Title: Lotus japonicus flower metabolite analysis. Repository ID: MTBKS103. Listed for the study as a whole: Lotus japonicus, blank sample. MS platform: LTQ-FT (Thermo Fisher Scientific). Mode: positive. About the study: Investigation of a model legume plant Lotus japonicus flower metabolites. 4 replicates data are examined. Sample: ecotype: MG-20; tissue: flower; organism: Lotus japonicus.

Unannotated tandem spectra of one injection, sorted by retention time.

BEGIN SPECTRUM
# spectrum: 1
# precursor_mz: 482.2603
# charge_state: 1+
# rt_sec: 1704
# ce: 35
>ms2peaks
285.188 / 58.1
303.172 / 32.9
319.180 / 4.7
447.228 / 100.0
464.732 / 24.8
END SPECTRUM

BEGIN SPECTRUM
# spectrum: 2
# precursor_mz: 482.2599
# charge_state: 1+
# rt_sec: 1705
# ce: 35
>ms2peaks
285.179 / 61.1
302.940 / 43.4
447.224 / 100.0
464.732 / 24.6
END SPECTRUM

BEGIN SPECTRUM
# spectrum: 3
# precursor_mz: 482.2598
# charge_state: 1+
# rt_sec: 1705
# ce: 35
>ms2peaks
285.217 / 58.7
302.246 / 4.0
303.086 / 35.9
447.201 / 100.0
464.790 / 25.0
END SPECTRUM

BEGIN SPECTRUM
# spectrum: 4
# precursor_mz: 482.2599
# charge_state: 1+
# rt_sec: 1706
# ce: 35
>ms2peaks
285.130 / 57.6
302.991 / 39.5
447.198 / 100.0
464.359 / 7.5
464.962 / 20.1
END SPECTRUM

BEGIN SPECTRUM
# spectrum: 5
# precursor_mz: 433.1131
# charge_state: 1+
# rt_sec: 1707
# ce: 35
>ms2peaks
287.026 / 100.0
END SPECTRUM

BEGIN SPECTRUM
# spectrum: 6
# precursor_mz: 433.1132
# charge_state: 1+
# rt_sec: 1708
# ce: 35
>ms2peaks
287.162 / 100.0
END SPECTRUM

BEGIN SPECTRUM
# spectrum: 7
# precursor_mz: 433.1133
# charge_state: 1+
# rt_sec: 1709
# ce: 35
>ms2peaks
287.144 / 100.0
END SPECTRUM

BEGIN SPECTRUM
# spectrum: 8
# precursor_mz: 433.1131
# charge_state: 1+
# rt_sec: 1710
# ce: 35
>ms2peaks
287.074 / 100.0
END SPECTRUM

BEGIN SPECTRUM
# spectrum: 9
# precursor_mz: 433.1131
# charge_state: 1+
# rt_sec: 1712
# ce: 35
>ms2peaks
287.127 / 100.0
END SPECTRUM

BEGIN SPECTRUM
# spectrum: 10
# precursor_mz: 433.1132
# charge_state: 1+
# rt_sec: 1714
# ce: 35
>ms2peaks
287.054 / 100.0
END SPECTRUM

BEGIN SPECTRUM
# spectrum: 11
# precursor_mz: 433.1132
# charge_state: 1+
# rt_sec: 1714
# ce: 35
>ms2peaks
287.082 / 100.0
END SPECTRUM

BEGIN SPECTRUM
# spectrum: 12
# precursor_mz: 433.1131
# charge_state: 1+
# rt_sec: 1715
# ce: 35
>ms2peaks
287.047 / 100.0
END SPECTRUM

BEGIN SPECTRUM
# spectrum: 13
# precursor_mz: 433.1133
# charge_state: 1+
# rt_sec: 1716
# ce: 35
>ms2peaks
287.083 / 100.0
END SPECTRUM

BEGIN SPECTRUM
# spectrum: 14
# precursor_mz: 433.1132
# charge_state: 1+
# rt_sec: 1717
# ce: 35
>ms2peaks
287.042 / 100.0
END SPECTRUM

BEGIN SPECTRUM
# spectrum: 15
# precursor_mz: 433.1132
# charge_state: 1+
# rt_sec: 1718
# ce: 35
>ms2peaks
287.138 / 100.0
END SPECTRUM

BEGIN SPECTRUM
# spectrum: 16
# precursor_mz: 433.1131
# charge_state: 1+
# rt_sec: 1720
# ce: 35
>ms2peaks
287.048 / 100.0
415.244 / 3.5
END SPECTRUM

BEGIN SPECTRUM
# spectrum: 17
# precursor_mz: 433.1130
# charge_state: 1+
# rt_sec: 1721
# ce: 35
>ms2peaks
287.068 / 100.0
415.197 / 4.9
END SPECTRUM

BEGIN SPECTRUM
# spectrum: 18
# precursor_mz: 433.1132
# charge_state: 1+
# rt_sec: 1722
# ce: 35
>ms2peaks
287.103 / 100.0
415.218 / 5.3
END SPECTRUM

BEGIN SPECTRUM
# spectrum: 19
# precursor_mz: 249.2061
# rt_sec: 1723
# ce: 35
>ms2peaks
101.022 / 5.2
114.983 / 31.5
117.091 / 13.4
173.018 / 100.0
174.033 / 5.0
175.031 / 6.6
230.997 / 4.6
END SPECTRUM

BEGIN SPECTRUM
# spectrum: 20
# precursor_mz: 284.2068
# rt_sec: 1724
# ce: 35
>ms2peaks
239.083 / 100.0
240.134 / 7.5
END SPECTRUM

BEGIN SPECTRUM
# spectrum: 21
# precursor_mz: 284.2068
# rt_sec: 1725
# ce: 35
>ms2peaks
133.078 / 3.2
239.144 / 100.0
240.074 / 8.4
END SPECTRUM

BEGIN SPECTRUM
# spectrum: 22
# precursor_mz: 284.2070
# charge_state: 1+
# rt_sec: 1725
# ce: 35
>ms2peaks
132.987 / 3.3
239.166 / 100.0
240.193 / 8.5
END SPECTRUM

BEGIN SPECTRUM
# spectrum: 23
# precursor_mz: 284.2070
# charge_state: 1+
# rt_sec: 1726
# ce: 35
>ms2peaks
239.121 / 100.0
240.152 / 7.9
END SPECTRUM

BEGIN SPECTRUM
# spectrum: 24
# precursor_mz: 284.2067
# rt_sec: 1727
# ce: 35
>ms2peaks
239.155 / 100.0
240.235 / 7.6
END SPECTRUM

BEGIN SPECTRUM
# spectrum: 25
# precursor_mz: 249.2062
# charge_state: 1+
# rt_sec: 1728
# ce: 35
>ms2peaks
100.982 / 6.2
114.974 / 32.6
117.104 / 13.3
173.067 / 100.0
174.142 / 5.9
175.046 / 6.0
231.093 / 5.5
END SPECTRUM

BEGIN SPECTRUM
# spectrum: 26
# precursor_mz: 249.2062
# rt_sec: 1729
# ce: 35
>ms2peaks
101.026 / 5.4
114.925 / 34.2
117.116 / 12.5
173.051 / 100.0
174.147 / 4.6
175.001 / 5.9
231.006 / 3.8
END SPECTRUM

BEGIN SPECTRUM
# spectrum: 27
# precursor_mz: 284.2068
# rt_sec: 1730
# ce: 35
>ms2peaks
239.123 / 100.0
240.082 / 8.5
END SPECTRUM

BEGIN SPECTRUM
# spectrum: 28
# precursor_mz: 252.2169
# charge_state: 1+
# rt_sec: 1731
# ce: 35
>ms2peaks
207.069 / 100.0
208.173 / 10.1
END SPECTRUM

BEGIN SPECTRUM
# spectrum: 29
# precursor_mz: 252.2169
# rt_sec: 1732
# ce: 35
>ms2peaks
207.105 / 100.0
208.215 / 9.2
END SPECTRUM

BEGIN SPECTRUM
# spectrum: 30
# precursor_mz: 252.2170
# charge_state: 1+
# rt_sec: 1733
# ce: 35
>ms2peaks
206.998 / 100.0
208.209 / 9.1
END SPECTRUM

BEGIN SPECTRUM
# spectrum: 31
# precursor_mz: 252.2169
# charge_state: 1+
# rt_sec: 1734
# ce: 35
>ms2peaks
207.127 / 100.0
208.214 / 9.5
END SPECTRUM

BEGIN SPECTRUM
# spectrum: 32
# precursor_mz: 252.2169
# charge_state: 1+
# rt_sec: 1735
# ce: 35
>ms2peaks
207.074 / 100.0
208.128 / 8.9
END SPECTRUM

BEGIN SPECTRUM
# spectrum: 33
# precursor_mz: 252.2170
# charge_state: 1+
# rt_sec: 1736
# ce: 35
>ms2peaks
207.062 / 100.0
208.221 / 9.9
END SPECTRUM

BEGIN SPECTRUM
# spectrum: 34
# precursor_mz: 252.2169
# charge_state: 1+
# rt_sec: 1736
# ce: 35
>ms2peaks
207.046 / 100.0
208.128 / 9.1
END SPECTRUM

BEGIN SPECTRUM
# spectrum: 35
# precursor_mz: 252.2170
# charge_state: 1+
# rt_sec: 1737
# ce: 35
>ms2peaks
207.056 / 100.0
208.197 / 9.1
END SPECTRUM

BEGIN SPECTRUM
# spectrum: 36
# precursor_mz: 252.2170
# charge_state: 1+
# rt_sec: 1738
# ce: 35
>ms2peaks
207.098 / 100.0
208.204 / 8.3
END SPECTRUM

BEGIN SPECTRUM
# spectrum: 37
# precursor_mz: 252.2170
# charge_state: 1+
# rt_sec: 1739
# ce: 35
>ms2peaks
207.070 / 100.0
208.139 / 8.4
END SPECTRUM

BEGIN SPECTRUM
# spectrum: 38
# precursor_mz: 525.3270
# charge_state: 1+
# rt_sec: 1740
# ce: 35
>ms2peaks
327.346 / 3.1
345.297 / 55.4
363.024 / 7.7
481.277 / 3.6
494.238 / 3.5
507.262 / 100.0
END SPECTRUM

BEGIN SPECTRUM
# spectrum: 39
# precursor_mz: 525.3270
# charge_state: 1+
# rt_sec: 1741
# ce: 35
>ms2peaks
345.301 / 49.1
363.036 / 9.5
481.409 / 4.1
507.294 / 100.0
END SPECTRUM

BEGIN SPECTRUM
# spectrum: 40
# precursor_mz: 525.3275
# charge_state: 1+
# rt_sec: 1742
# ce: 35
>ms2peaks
345.398 / 54.5
363.062 / 9.0
481.365 / 5.6
494.195 / 3.3
507.292 / 100.0
END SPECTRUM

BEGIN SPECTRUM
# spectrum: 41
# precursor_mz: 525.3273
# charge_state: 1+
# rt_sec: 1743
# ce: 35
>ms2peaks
345.235 / 58.4
363.118 / 6.9
481.346 / 7.1
494.320 / 3.3
507.236 / 100.0
END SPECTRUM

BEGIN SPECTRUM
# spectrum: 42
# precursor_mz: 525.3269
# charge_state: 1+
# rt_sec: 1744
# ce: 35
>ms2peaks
345.268 / 59.1
363.089 / 11.3
481.300 / 12.1
482.332 / 3.2
494.315 / 3.9
507.250 / 100.0
END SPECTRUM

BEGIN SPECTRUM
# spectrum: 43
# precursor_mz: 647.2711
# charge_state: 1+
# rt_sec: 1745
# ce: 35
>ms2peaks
285.136 / 4.2
303.173 / 10.0
615.164 / 40.7
616.296 / 10.7
629.363 / 100.0
630.299 / 18.9
END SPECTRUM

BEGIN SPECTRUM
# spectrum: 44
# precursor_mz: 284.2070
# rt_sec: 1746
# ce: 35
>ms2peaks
239.128 / 100.0
240.088 / 7.9
END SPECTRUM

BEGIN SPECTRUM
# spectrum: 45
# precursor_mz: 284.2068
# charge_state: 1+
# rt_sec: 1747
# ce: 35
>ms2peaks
239.152 / 100.0
240.130 / 8.1
END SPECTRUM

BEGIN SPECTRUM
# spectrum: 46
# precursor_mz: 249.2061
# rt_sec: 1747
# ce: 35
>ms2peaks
101.090 / 6.4
114.940 / 31.6
117.051 / 9.7
173.031 / 100.0
174.076 / 5.5
175.088 / 6.4
231.157 / 4.5
END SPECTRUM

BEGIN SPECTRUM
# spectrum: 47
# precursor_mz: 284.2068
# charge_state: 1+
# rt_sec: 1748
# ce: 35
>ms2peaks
133.129 / 3.1
239.152 / 100.0
240.254 / 7.6
END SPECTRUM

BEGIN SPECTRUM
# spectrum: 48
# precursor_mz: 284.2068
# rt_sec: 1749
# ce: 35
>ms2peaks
239.168 / 100.0
240.105 / 7.2
END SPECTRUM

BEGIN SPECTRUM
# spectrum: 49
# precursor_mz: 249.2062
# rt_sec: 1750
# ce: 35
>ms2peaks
101.054 / 5.0
114.893 / 32.3
117.029 / 11.6
172.990 / 100.0
173.957 / 5.7
174.964 / 6.0
231.205 / 5.1
END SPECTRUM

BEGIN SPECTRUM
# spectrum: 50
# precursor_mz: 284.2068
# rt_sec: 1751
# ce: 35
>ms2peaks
239.160 / 100.0
240.204 / 7.6
END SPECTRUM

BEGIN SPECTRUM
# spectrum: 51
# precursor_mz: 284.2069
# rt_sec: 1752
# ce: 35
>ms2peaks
239.168 / 100.0
240.236 / 6.4
END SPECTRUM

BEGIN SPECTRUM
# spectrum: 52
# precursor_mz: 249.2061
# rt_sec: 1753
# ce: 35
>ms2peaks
101.004 / 5.8
114.967 / 34.7
117.082 / 12.1
173.055 / 100.0
174.075 / 5.1
175.009 / 5.1
231.148 / 3.8
END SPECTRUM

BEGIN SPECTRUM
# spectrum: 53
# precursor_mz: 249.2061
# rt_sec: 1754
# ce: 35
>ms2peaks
101.071 / 6.4
115.004 / 35.0
116.987 / 13.9
173.033 / 100.0
174.090 / 3.2
174.910 / 6.8
230.975 / 6.4
END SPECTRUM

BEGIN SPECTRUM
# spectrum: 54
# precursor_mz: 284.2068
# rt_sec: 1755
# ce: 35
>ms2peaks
133.128 / 3.1
239.118 / 100.0
240.158 / 8.2
END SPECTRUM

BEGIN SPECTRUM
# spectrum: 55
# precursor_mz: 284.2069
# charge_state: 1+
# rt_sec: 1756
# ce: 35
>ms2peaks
133.067 / 3.1
239.125 / 100.0
240.110 / 8.6
END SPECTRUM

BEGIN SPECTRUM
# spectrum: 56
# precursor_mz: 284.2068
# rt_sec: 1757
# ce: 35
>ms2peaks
239.133 / 100.0
240.098 / 8.4
END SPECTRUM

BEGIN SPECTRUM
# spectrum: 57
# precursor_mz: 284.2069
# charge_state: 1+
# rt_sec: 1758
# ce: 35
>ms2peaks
133.141 / 3.1
239.071 / 100.0
240.128 / 9.0
END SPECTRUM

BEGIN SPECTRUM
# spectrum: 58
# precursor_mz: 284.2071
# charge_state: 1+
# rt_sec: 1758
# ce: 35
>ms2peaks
239.124 / 100.0
240.142 / 7.8
END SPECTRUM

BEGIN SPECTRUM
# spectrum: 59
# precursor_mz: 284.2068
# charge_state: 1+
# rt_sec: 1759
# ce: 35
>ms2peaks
133.161 / 3.1
239.118 / 100.0
240.078 / 7.8
END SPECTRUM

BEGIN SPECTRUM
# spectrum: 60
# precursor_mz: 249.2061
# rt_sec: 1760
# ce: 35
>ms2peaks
100.980 / 5.9
114.941 / 33.0
116.951 / 11.5
173.000 / 100.0
174.038 / 4.3
174.956 / 5.7
231.210 / 3.5
END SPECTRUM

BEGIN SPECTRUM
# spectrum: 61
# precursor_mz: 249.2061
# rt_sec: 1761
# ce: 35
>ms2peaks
101.035 / 6.0
114.969 / 33.8
117.115 / 12.5
173.064 / 100.0
174.072 / 4.1
174.937 / 7.0
231.095 / 4.0
END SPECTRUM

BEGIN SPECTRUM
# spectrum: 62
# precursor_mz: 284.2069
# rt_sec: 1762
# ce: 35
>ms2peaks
239.130 / 100.0
240.126 / 7.0
END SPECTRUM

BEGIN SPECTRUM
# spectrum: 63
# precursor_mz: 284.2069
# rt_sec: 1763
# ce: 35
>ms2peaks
239.169 / 100.0
240.159 / 7.9
END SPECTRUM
